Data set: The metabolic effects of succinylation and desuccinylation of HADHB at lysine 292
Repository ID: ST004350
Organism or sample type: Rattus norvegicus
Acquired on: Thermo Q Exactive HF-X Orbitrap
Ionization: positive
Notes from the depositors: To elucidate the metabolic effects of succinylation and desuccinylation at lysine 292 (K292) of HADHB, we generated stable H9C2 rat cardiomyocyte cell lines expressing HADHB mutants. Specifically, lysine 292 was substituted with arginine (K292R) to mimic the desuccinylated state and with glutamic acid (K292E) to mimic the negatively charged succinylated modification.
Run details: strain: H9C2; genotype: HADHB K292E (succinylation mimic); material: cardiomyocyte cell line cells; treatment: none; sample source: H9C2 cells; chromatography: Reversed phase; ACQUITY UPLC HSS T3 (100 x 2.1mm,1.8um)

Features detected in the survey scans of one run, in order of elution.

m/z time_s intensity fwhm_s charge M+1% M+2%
350.2112 145 3.1e6 4 - - -
244.6576 145 2.6e6 4 - - -
284.6489 145 2.6e6 4 - - -
435.2462 145 1.8e6 4 - - -
238.6376 145 1.8e6 14 - - -
262.6364 145 1.3e6 4 - - -
144.0481 145 1.3e6 7 - - -
483.2512 145 1.1e6 4 - - -
590.3064 145 1.1e6 6 - - -
153.0110 145 1.0e6 27 - - -
197.1283 145 9.8e5 7 - - -
333.5452 146 3.3e6 4 3 49 -
266.8415 146 2.7e6 5 3 44 -
338.6988 146 2.2e6 4 2 38 -
451.1994 146 2.1e6 6 - - -
423.7297 146 1.7e6 5 - - -
301.6843 146 1.0e6 4 - - -
571.5361 146 9.7e5 5 - - -
376.8810 146 8.7e5 4 - - -
442.1463 147 2.7e6 6 - - -
307.6959 147 2.1e6 6 2 42 -
459.2441 147 2.0e6 4 3 55 -
789.4104 147 1.9e6 4 - - -
241.1726 147 1.8e6 5 - - -
231.1209 147 1.8e6 7 - - -
255.0903 147 1.5e6 9 - - -
363.2165 147 1.4e6 4 - - -
327.1484 147 1.4e6 5 - - -
590.5143 147 1.3e6 5 - - -
379.2101 147 1.2e6 8 - - -
401.2308 147 8.4e5 7 - - -
571.3032 148 4.2e6 5 - - -
395.2076 148 3.3e6 5 2 43 -
260.1514 148 2.5e6 5 - - -
295.0945 148 2.3e6 7 - - -
275.1594 148 2.3e6 7 - - -
221.5767 148 2.3e6 7 2 35 -
342.7184 148 1.1e6 4 2 68 -
221.1290 148 1.1e6 6 - - -
135.1018 148 9.0e5 4 - - -
370.2315 149 1.5e6 6 3 51 -
267.1345 149 1.3e6 5 - - -
357.2134 149 8.8e5 7 - - -
354.4584 149 8.6e5 11 - - -
338.1832 149 8.3e5 3 - - -
217.1541 149 3.6e6 8 - - -
336.6991 149 3.0e6 5 2 33 -
97.9919 149 2.4e6 249 - - -
313.1645 149 1.5e6 5 - - -
248.0951 149 9.2e5 5 - - -
206.0404 149 8.5e5 29 - - -
295.1732 150 3.4e6 5 2 31 -
143.0338 150 2.1e6 21 - - -
245.1864 150 1.1e6 6 - - -
498.2719 150 1.1e6 5 3 71 -
409.7073 150 9.4e5 5 - - -
98.0607 150 8.5e5 27 - - -
682.1089 150 8.3e5 7 - - -
291.1459 151 5.4e6 5 2 40 -
368.8663 151 2.2e6 5 3 94 -
420.2216 151 9.1e5 3 - - -
338.2193 152 2.2e6 5 3 63 -
659.3358 152 1.4e6 6 2 118 -
273.1732 152 1.3e6 4 - - -
274.1676 152 1.1e6 10 - - -
295.1299 152 1.1e6 8 - - -
152.0163 152 8.4e5 29 - - -
299.6999 152 5.3e6 5 - - -
407.2283 152 4.6e6 5 1 15 -
237.1231 152 3.8e6 5 - - -
365.2122 152 3.4e6 6 2 58 -
367.1975 152 1.5e6 6 - - -
323.6828 152 1.3e6 8 - - -
379.5439 152 1.2e6 13 3 54 -
337.6890 152 1.1e6 5 - - -
439.1027 152 9.1e5 5 - - -
348.0700 153 1.5e6 11 - - -
354.2100 153 1.2e6 9 - - -
345.2133 153 9.3e5 3 - - -
411.2277 154 1.6e6 8 3 40 -
390.2240 154 1.5e6 4 - - -
786.1704 154 1.4e6 9 - - -
466.2327 154 1.3e6 7 - - -
336.2092 154 1.0e6 3 - - -
201.1098 154 1.0e6 8 - - -
175.0339 155 4.0e6 18 - - -
314.7053 155 3.2e6 6 2 38 -
330.8406 155 2.8e6 5 3 35 -
372.2184 155 1.8e6 5 2 44 -
279.6831 155 1.4e6 4 - - -
267.0431 155 1.2e6 8 - - -
295.6690 155 8.7e5 4 - - -
187.1444 155 8.2e5 6 - - -
80.0500 155 8.2e6 5 - - -
518.6076 155 1.2e6 3 3 107 -
371.2274 155 9.7e5 5 - - -
385.2456 155 9.0e5 4 - - -
83.0862 155 8.4e5 32 - - -
475.2666 155 8.3e5 6 - - -
373.9645 156 5.8e6 5 2 44 -
321.1312 156 5.3e6 5 1 15 -
374.2166 156 4.3e6 5 1 26 -
491.2523 156 2.6e6 4 3 69 -
356.4512 156 1.5e6 8 2 53 -
390.1706 156 1.3e6 7 - - -
265.1543 156 1.2e6 6 - - -
210.0094 156 9.3e5 94 - - -
171.1125 157 1.3e6 7 - - -
215.0893 157 1.0e6 5 - - -
120.0810 158 7.2e6 8 1 10 -
510.0494 158 2.8e6 5 - - -
510.4499 158 2.4e6 5 - - -
213.1430 158 2.2e6 10 - - -
237.1290 158 2.2e6 5 - - -
362.2233 158 2.1e6 5 3 69 -
504.2847 158 1.6e6 6 2 54 -
510.6521 158 1.6e6 5 - - -
286.4229 158 1.4e6 7 - - -
356.7029 158 1.4e6 7 - - -
513.7872 158 1.4e6 4 - - -
402.2344 158 1.3e6 4 - - -
358.2008 158 1.2e6 5 - - -
401.2861 158 1.1e6 8 - - -
308.2789 158 1.0e6 24 - - -
390.1995 158 1.0e6 8 - - -
377.2105 158 1.0e6 7 - - -
405.9473 158 3.1e6 5 2 44 -
510.2491 158 3.1e6 7 - - -
584.7959 158 2.3e6 4 2 53 -
201.1475 158 1.8e6 7 - - -
406.1974 158 1.8e6 5 - - -
478.2662 158 1.7e6 5 - - -
428.7465 158 1.7e6 4 2 61 -
380.2125 158 1.5e6 5 - - -
498.2866 158 1.4e6 3 - - -
431.1999 158 1.1e6 8 - - -
540.9277 158 1.1e6 6 - - -
388.2037 158 8.8e5 5 - - -
310.1137 158 8.1e5 32 - - -
403.2356 159 2.8e6 5 - - -
410.7305 159 2.5e6 5 - - -
410.4808 159 2.2e6 6 - - -
621.4404 159 2.2e6 6 - - -
609.3063 159 2.0e6 5 - - -
247.6526 159 1.4e6 4 - - -
546.9756 159 1.4e6 5 - - -
436.1451 159 1.4e6 13 - - -
209.1387 159 1.1e6 8 - - -
277.4976 159 1.1e6 8 - - -
264.1808 159 9.9e5 7 - - -
424.2371 159 9.8e5 3 - - -
784.1485 159 9.4e5 10 - - -
223.8836 159 9.1e5 13 - - -
268.8258 160 5.9e6 5 3 57 -
402.7350 160 3.1e6 6 - - -
181.0835 160 2.5e6 7 - - -
409.2303 160 2.2e6 6 - - -
319.2092 160 1.6e6 8 - - -
320.0788 160 1.0e6 3 - - -
760.3916 161 2.3e6 5 3 103 -
573.2782 161 1.8e6 3 2 58 -
341.2011 161 1.6e6 4 - - -
495.7369 161 1.6e6 4 - - -
412.2314 161 1.4e6 6 - - -
411.9800 161 1.2e6 3 - - -
259.1710 161 1.2e6 5 - - -
259.1290 161 1.2e6 6 - - -
119.0354 161 9.5e5 4 - - -
444.2444 161 8.8e5 5 - - -
213.4772 161 8.7e5 6 - - -
222.0554 161 8.7e5 24 - - -
246.1704 161 3.7e6 8 - - -
361.2133 161 2.7e6 5 3 38 -
153.1390 161 2.2e6 6 - - -
281.8420 161 2.0e6 6 3 53 -
346.1972 161 1.5e6 8 - - -
136.1123 161 1.4e6 14 - - -
408.2130 161 1.4e6 6 - - -
712.0728 161 1.4e6 5 - - -
421.2271 161 1.4e6 5 - - -
295.1848 161 1.1e6 8 - - -
568.3254 162 4.0e6 5 2 69 -
579.2975 162 3.8e6 6 1 38 -
231.6387 162 3.7e6 5 2 36 -
448.2571 162 3.4e6 5 1 18 -
284.8297 162 3.0e6 5 3 54 -
318.2022 162 2.8e6 5 - - -
245.1001 162 2.0e6 6 - - -
390.8830 162 1.3e6 3 3 68 -
223.1179 162 1.2e6 6 - - -
403.3608 162 8.8e5 23 - - -
508.2948 163 3.4e6 4 3 64 -
261.6407 163 3.2e6 5 - - -
148.1063 163 1.3e6 4 - - -
285.2037 163 1.0e6 5 - - -
341.5370 163 8.8e5 6 - - -
469.9934 164 9.0e6 4 - - -
469.7425 164 7.7e6 4 2 45 -
375.9947 164 5.1e6 4 - - -
376.1938 164 3.5e6 6 - - -
623.3148 164 2.9e6 8 - - -
376.3944 164 2.9e6 4 - - -
221.1225 164 2.6e6 4 - - -
470.4927 164 2.3e6 4 - - -
623.1903 164 2.2e6 9 - - -
343.2188 164 2.1e6 4 2 37 -
712.2175 164 1.9e6 11 - - -
279.4949 164 1.5e6 4 - - -
126.0333 164 9.5e5 33 - - -
376.5958 164 9.4e5 5 - - -
333.6686 164 4.9e6 6 2 41 -
773.3361 164 3.9e6 7 - - -
623.3233 164 2.7e6 8 - - -
302.2075 164 2.3e6 7 - - -
625.9869 164 1.7e6 3 3 114 -
774.3293 164 1.5e6 5 - - -
294.1442 164 1.0e6 4 - - -
464.2498 164 1.0e6 5 - - -
169.0858 164 8.4e5 30 - - -
537.1658 164 8.1e5 21 - - -
329.2195 165 2.7e6 5 - - -
284.8156 165 2.2e6 5 3 44 -
623.5651 165 1.7e6 11 - - -
227.1443 165 1.5e6 6 - - -
457.0466 165 1.2e6 5 - - -
456.6454 165 1.0e6 3 - - -
288.1924 165 9.0e5 5 - - -
426.5048 166 7.9e6 8 2 54 -
341.8068 166 7.1e6 10 - - -
325.6694 166 4.8e6 5 2 39 -
279.1850 166 3.9e6 5 2 31 -
351.1669 166 1.4e6 4 - - -
312.6654 166 1.4e6 5 - - -
387.2280 166 1.1e6 5 - - -
456.8442 166 1.1e6 6 - - -
311.5158 166 1.1e6 5 - - -
202.9698 166 8.2e5 23 - - -
426.7555 167 7.8e6 7 - - -
342.0071 167 3.5e6 8 - - -
499.2677 167 2.6e6 5 - - -
574.8949 167 2.5e6 5 - - -
613.9404 167 1.8e6 5 - - -
439.2404 167 1.8e6 3 - - -
544.3008 167 1.5e6 5 - - -
156.1019 167 1.5e6 11 - - -
517.0208 167 1.5e6 5 - - -
360.5246 167 1.4e6 3 - - -
390.1956 167 9.7e5 5 - - -
437.2448 167 9.2e5 3 - - -
300.7076 167 8.9e5 3 - - -
397.2322 167 8.8e5 4 - - -
129.1024 168 6.7e6 8 - - -
574.6949 168 4.2e6 5 - - -
828.7611 168 3.7e6 8 - - -
574.4945 168 2.9e6 5 - - -
478.9127 168 2.8e6 5 3 51 -
499.0168 168 2.3e6 6 2 69 -
387.9810 168 2.2e6 11 - - -
388.2311 168 1.6e6 8 - - -
250.9447 168 1.4e6 23 - - -
614.0624 168 1.3e6 5 - - -
569.0067 168 8.7e5 5 - - -
380.7038 168 8.4e5 6 - - -
710.6464 168 7.5e6 9 - - -
552.1747 168 5.2e6 7 - - -
552.8425 168 4.1e6 8 - - -
552.9547 168 3.5e6 8 - - -
828.9271 168 2.4e6 9 - - -
427.2575 168 1.9e6 8 - - -
275.1428 168 1.7e6 6 - - -
699.7809 168 1.3e6 5 - - -
78.9118 168 1.3e6 8 - - -
415.7369 168 1.2e6 5 - - -
827.9185 169 9.9e6 11 3 139 -
695.2140 169 4.2e6 4 - - -
512.9629 169 4.2e6 6 3 105 -
694.9281 169 4.2e6 8 - - -
307.1428 169 3.9e6 5 3 54 -
695.0754 169 3.8e6 8 - - -
619.0724 169 2.7e6 6 - - -
369.1892 169 2.6e6 6 3 47 -
486.2937 169 2.1e6 5 - - -
618.9445 169 2.1e6 7 - - -
614.1857 169 2.1e6 8 - - -
78.8801 169 1.9e6 9 - - -
78.8959 169 1.8e6 8 - - -
615.6927 169 1.8e6 15 - - -
701.9316 169 1.5e6 4 - - -
78.8641 169 1.2e6 11 - - -
586.7884 169 1.2e6 4 - - -
641.8261 169 1.1e6 4 - - -
254.1153 169 1.0e6 4 - - -
155.3258 169 9.7e5 8 - - -
377.4627 169 9.5e5 5 - - -
712.0725 169 8.2e5 5 - - -
365.1562 170 6.9e6 6 - - -
619.1939 170 3.0e6 9 2 50 -
391.2137 170 2.3e6 7 - - -
615.8153 170 2.1e6 8 - - -
612.1889 170 2.1e6 11 - - -
290.4863 170 2.0e6 5 3 39 -
699.4985 170 1.6e6 9 - - -
248.1811 170 1.5e6 5 - - -
355.9019 170 1.4e6 5 - - -
614.3171 170 1.4e6 6 - - -
617.5661 170 1.4e6 9 - - -
619.3179 170 3.6e6 10 - - -
619.4454 170 3.2e6 7 - - -
318.6707 170 2.6e6 4 - - -
612.4418 170 1.5e6 14 - - -
424.7045 170 1.3e6 4 - - -
366.5386 170 1.1e6 3 - - -
640.4407 170 9.6e5 4 - - -
96.9224 170 9.1e5 23 - - -
302.4728 171 9.4e6 5 3 60 -
406.1630 171 7.0e6 13 1 22 -
827.7534 171 4.6e6 8 - - -
495.7666 171 3.2e6 5 2 61 -
710.7904 171 2.9e6 13 - - -
612.0618 171 2.3e6 8 - - -
694.6432 171 2.2e6 5 - - -
453.2029 171 1.7e6 4 - - -
701.6427 171 1.3e6 7 - - -
247.0747 171 1.0e6 6 - - -
155.3570 171 9.9e5 10 - - -
81.0535 171 8.8e5 35 - - -
78.9279 171 8.1e5 6 - - -
417.7396 172 4.7e6 4 1 28 -
336.8584 172 3.7e6 5 3 46 -
140.0734 172 2.4e6 6 - - -
138.0663 172 2.0e6 5 - - -
151.0052 172 1.9e6 132 - - -
642.3415 172 1.7e6 4 3 107 -
703.5019 172 1.6e6 8 - - -
439.7397 172 1.4e6 5 - - -
201.1102 172 1.1e6 8 - - -
160.1333 172 1.0e6 7 - - -
385.2276 172 9.8e5 7 - - -
78.8829 172 9.6e5 8 - - -
155.3329 172 9.1e5 5 - - -
78.8989 172 9.0e5 8 - - -
383.8885 173 6.7e6 6 3 82 -
297.1592 173 4.4e6 7 2 46 -
417.4906 173 4.4e6 5 2 41 -
393.7233 173 3.5e6 6 - - -
619.0643 173 2.4e6 15 2 93 -
439.9883 173 2.3e6 3 - - -
190.0891 173 1.8e6 6 - - -
180.0657 173 1.7e6 10 - - -
391.5560 173 1.6e6 4 - - -
616.0698 173 1.5e6 8 - - -
556.3207 173 1.4e6 5 - - -
179.1279 173 1.0e6 3 - - -
98.0606 173 9.2e5 74 - - -
585.1365 173 9.2e5 3 - - -
312.1643 174 8.1e6 6 2 32 -
566.9727 174 4.8e6 4 3 96 -
777.7419 174 4.4e6 4 3 101 -
245.1862 174 4.0e6 5 - - -
393.4727 174 3.8e6 5 2 32 -
619.4402 174 2.9e6 6 - - -
418.4959 174 2.1e6 5 - - -
336.2253 174 2.1e6 7 - - -
765.3980 174 1.6e6 4 3 89 -
496.5981 174 1.6e6 4 3 83 -
495.9255 174 1.3e6 3 - - -
419.3163 174 9.2e5 108 - - -
466.5960 174 9.2e5 5 - - -
124.0395 174 8.9e5 37 - - -
256.2639 174 8.5e5 44 - - -
80.0500 174 1.0e7 29 - - -
425.4808 174 8.6e6 6 2 50 -
425.7348 174 6.9e6 6 2 40 -
431.8257 174 4.2e6 7 - - -
717.7058 174 2.4e6 4 3 103 -
245.1369 174 2.3e6 8 - - -
316.5049 174 1.6e6 5 3 64 -
223.1540 174 1.3e6 7 - - -
415.2670 174 1.3e6 3 - - -
623.3233 174 1.2e6 6 - - -
126.0333 174 1.1e6 4 - - -
754.1576 175 6.3e6 7 - - -
753.9028 175 3.6e6 7 2 122 -
387.7290 175 3.0e6 8 - - -
109.0227 175 2.8e6 223 - - -
183.1014 175 2.1e6 11 - - -
506.5202 175 2.0e6 4 - - -
354.1457 175 1.9e6 6 - - -
550.9506 176 3.0e6 4 3 85 -
393.5289 176 2.1e6 5 3 57 -
138.0915 176 1.1e6 8 - - -
472.2760 176 9.6e5 9 - - -
470.2953 177 5.4e6 6 1 28 -
387.4789 177 3.2e6 9 - - -
386.2351 177 2.5e6 4 2 33 -
545.4805 177 9.8e5 4 - - -
446.2635 177 8.9e5 3 - - -
379.2244 177 1.0e7 6 2 43 -
89.5073 177 6.4e6 174 - - -
754.6583 177 2.7e6 7 - - -
